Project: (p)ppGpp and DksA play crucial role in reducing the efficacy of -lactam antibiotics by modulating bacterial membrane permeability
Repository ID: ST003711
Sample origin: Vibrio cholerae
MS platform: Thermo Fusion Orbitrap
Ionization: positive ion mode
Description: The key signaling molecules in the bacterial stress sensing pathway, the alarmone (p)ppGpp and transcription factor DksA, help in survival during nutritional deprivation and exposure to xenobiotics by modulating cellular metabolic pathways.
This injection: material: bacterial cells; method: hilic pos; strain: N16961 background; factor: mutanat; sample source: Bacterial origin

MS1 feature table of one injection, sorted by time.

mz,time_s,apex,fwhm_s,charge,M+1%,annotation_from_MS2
911.0074,441,2.8e5,16,1,27,
642.9849,441,2.8e5,17,-,-,
724.9880,441,2.5e5,17,-,-,
907.9826,441,2.4e5,14,1,17,
621.4737,441,2.2e5,19,-,-,
631.0045,441,2.2e5,12,-,-,
770.9624,441,2.1e5,21,1,19,
826.4813,441,1.9e5,16,-,-,
785.4796,441,1.9e5,16,-,-,
490.9631,441,1.9e5,21,-,-,
806.9910,441,1.9e5,16,1,22,
855.5023,441,1.8e5,12,-,-,
993.0109,441,1.7e5,16,-,-,
978.0055,441,1.5e5,12,-,-,
847.9928,441,1.5e5,14,-,-,
896.5038,441,1.3e5,14,-,-,
888.9945,441,1.3e5,14,-,-,
561.4835,441,1.2e5,17,-,-,
777.9701,441,1.2e5,17,2,51,
937.5056,441,1.1e5,12,-,-,
555.9675,441,1.1e5,17,2,40,
934.9688,441,9.5e4,19,-,-,
908.4847,441,9.5e4,14,-,-,
754.5111,441,8.5e4,10,-,-,
813.9989,443,5.5e5,14,1,15,
713.0075,443,2.5e5,14,-,-,
814.5006,443,2.4e5,14,-,-,
283.2243,443,2.1e5,24,-,-,
836.0122,443,1.7e5,12,-,-,
925.5252,443,1.3e5,9,-,-,
877.0139,443,1.2e5,12,-,-,
520.4821,443,9.9e4,17,-,-,
929.9957,443,9.8e4,14,-,-,
918.0156,443,9.0e4,10,-,-,
761.0166,444,6.0e6,16,1,19,
843.0195,444,3.7e6,16,1,22,
608.9912,444,1.9e6,16,-,-,
925.0229,444,1.9e6,14,1,25,
720.0152,444,8.3e5,10,1,16,
638.0121,444,8.1e5,12,1,12,
527.4899,444,7.2e5,16,1,9,
802.0183,444,5.9e5,12,-,-,
609.4930,444,5.7e5,14,1,8,
485.9867,444,5.0e5,16,2,30,
855.0004,444,4.1e5,14,1,20,
773.4992,444,3.2e5,14,1,17,
896.0021,444,3.1e5,12,1,16,
679.5156,444,3.1e5,10,-,-,
638.5140,444,3.0e5,10,-,-,
720.5170,444,3.0e5,12,2,45,
884.0213,444,2.9e5,10,-,-,
802.5201,444,2.8e5,10,-,-,
761.5186,444,2.6e5,12,-,-,
672.0058,444,2.5e5,12,-,-,
937.0037,444,2.3e5,14,1,22,
754.0091,444,2.2e5,12,-,-,
795.0106,444,2.0e5,12,2,48,
843.5217,444,2.0e5,10,-,-,
966.0249,444,1.5e5,9,-,-,
597.5123,444,1.5e5,12,-,-,
884.5233,444,1.4e5,10,-,-,
556.0092,444,1.4e5,12,-,-,
602.4848,444,8.3e4,17,2,51,
297.2400,446,3.9e5,24,-,-,
575.9767,446,3.1e5,7,-,-,
694.9876,446,3.1e5,7,-,-,
616.9781,446,2.1e5,7,-,-,
776.9907,446,1.9e5,7,-,-,
650.9955,446,1.7e5,14,-,-,
698.9808,446,1.7e5,7,-,-,
858.9943,446,1.1e5,7,-,-,
769.0034,446,1.1e5,5,-,-,
267.8301,446,9.5e4,21,-,-,
270.1747,446,9.4e4,21,-,-,
284.9725,448,3.4e6,7,1,6,
366.9755,448,1.9e6,7,1,8,
448.9785,448,1.4e6,7,1,12,
530.9816,448,8.1e5,7,-,-,
612.9845,448,4.9e5,9,1,17,
534.9752,448,3.0e5,7,-,-,
554.9428,448,2.0e5,7,-,-,
636.9458,448,1.8e5,7,-,-,
546.9558,448,1.6e5,5,-,-,
587.9570,448,1.5e5,5,-,-,
792.9644,448,1.4e5,5,-,-,
718.9489,448,1.4e5,7,-,-,
800.9521,448,1.3e5,5,-,-,
628.9591,448,1.3e5,5,-,-,
710.9618,448,1.3e5,5,-,-,
669.9602,448,1.2e5,7,-,-,
352.9598,448,1.1e5,7,-,-,
505.9543,448,1.1e5,5,-,-,
202.9694,450,1.2e6,9,1,3,
250.9491,450,8.9e5,7,-,-,
308.9336,450,4.5e5,7,-,-,
242.9619,450,4.4e5,7,-,-,
398.9240,450,3.8e5,7,-,-,
390.9366,450,3.3e5,7,-,-,
480.9270,450,3.2e5,5,-,-,
316.9209,450,2.6e5,7,-,-,
270.9567,450,2.0e5,9,-,-,
120.9663,450,2.0e5,12,-,-,
472.9397,450,1.8e5,7,-,-,
210.9566,450,1.7e5,7,-,-,
300.9464,450,1.3e5,9,-,-,
382.9494,450,1.0e5,7,-,-,
144.9276,451,7.0e5,14,-,-,
234.9178,451,3.3e5,7,-,-,
168.9461,451,2.0e5,7,-,-,
274.9103,451,1.8e5,5,-,-,
266.9231,451,1.3e5,7,-,-,
292.8764,451,9.9e4,7,-,-,
318.9002,451,9.6e4,5,-,-,
250.8917,453,1.3e5,11,-,-,
218.9433,453,1.1e5,14,-,-,
184.9200,453,9.8e4,12,-,-,
78.9558,453,9.5e4,23,-,-,
136.9402,457,1.0e5,55,-,-,
160.9014,471,2.0e5,138,-,-,
89.1075,505,8.9e4,151,-,-,C4H13N2+
72.0809,506,1.4e5,156,-,-,
147.1129,510,3.1e5,12,1,6,
130.0863,510,1.1e5,11,1,6,C6H12NO2+
175.1190,515,3.7e5,14,1,7,Arginine; C6H14N4O2 [M+H]+
130.0976,517,1.7e5,14,1,6,C5H12N3O+
176.8753,694,1.7e5,793,-,-,
140.0020,890,1.1e5,690,-,-,
419.3157,1037,1.2e5,735,-,-,C26H43O4+
304.2483,1074,1.0e5,344,-,-,C16H30O4 [M+NH4]+
445.1201,1083,1.1e5,291,-,-,
464.1431,1096,2.6e5,286,-,-,
462.1469,1101,1.3e6,289,1,30,
122.0813,1101,9.4e4,346,-,-,
139.1118,1108,1.3e5,270,-,-,Isophorone; C9H14O [M+H]+
163.1329,1135,8.4e4,745,1,12,
276.1958,1172,9.8e4,12,1,17,
526.4314,1175,1.6e5,9,1,27,C27H60NO8+
482.4052,1175,1.6e5,9,1,28,C25H56NO7+
570.4576,1175,1.3e5,9,1,34,C29H64NO9+
614.4839,1175,1.1e5,9,1,30,
512.4157,1175,9.3e4,9,1,29,C26H58NO8+
540.4471,1175,8.8e4,11,1,30,C28H62NO8+
279.1591,1177,3.5e5,12,1,18,C16H23O4+
149.0234,1177,1.4e5,11,1,8,C8H5O3+
438.3790,1177,1.2e5,9,1,25,
317.1150,1177,9.9e4,9,1,18,
297.0583,1179,4.5e5,9,1,12,
116.0529,1179,1.4e5,9,1,7,C5H10NS+
391.2844,1183,1.3e5,14,1,25,
371.3157,1183,1.2e5,16,1,27,Di(2-ethylhexyl) adipate; C22H42O4 [M+H]+
680.4803,1197,2.1e5,21,1,46,
663.4538,1197,8.4e4,20,1,52,C42H64O4P+
532.4395,1199,2.7e5,20,1,31,
553.3688,1200,1.7e5,23,1,33,
242.2844,1218,1.4e6,9,1,18,Tetrabutylammonium; C16H36N [M]+
